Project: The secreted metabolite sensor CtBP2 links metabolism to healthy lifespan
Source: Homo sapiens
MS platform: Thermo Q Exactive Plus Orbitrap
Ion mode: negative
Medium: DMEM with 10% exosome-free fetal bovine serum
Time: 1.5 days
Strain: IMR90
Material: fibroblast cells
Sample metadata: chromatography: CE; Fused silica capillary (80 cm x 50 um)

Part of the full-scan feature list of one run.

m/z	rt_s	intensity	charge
174.947	1287	4.7e4	-
494.969	1287	8.9e3	-
544.966	1287	6.3e3	-
80.963	1288	6.3e3	-
94.981	1288	5.2e4	-
76.970	1288	1.8e4	-
76.970	1292	1.9e4	-
75.562	1294	2.2e4	-
176.936	1296	4.9e4	-
158.925	1296	1.5e4	-
73.029	1296	1.4e4	-
98.974	1296	1.0e4	-
96.968	1296	9.4e3	-
96.968	1298	7.7e3	-
76.970	1298	1.7e4	-
158.925	1298	1.4e4	-
176.936	1299	5.1e4	-
75.562	1299	2.1e4	-
94.981	1299	5.1e4	-
94.981	1305	5.6e4	-
108.996	1305	3.9e4	-
78.960	1306	5.6e3	-
76.970	1308	1.9e4	-
174.947	1310	4.7e4	-
176.936	1312	5.3e4	-
158.925	1312	1.4e4	-
78.958	1313	6.2e3	-
96.960	1315	8.1e3	-
108.996	1315	4.0e4	-
76.970	1315	1.8e4	-
174.947	1316	5.0e4	-
294.927	1316	5.9e3	-
158.925	1317	1.4e4	-
76.970	1319	1.8e4	-
98.974	1320	1.0e4	-
80.963	1321	7.1e3	-
176.936	1322	5.3e4	-
158.925	1324	1.5e4	-
98.974	1324	9.8e3	-
76.970	1326	1.8e4	-
73.029	1327	1.3e4	-
108.996	1328	4.1e4	-
75.562	1328	2.6e4	-
76.970	1329	1.8e4	-
73.029	1329	1.3e4	-
176.936	1331	5.5e4	-
108.996	1331	3.9e4	-
76.970	1331	1.6e4	-
155.002	1336	1.5e4	-
444.972	1336	1.2e4	-
683.018	1336	5.1e3	-
494.969	1336	5.1e3	-
73.029	1338	1.3e4	-
176.936	1339	5.4e4	-
94.981	1339	5.4e4	-
108.996	1339	4.0e4	-
158.925	1342	1.3e4	-
76.970	1343	1.8e4	-
555.994	1344	5.1e3	-
75.562	1346	2.8e4	-
76.970	1348	1.8e4	-
96.968	1349	1.0e4	-
96.960	1350	8.7e3	-
174.947	1351	4.9e4	-
176.936	1353	5.6e4	-
98.974	1355	9.8e3	-
96.960	1355	8.4e3	-
80.963	1356	6.0e3	-
98.974	1357	9.8e3	-
76.970	1357	1.8e4	-
80.963	1361	5.7e3	-
76.970	1362	1.8e4	-
96.960	1363	8.9e3	-
73.029	1364	1.4e4	-
75.562	1368	2.0e4	-
108.996	1369	4.1e4	-
80.963	1369	5.9e3	-
174.947	1370	4.7e4	-
94.981	1372	4.6e4	-
75.562	1376	2.0e4	-
158.925	1376	1.5e4	-
98.974	1376	1.2e4	-
174.947	1377	4.9e4	-
76.970	1377	1.9e4	-
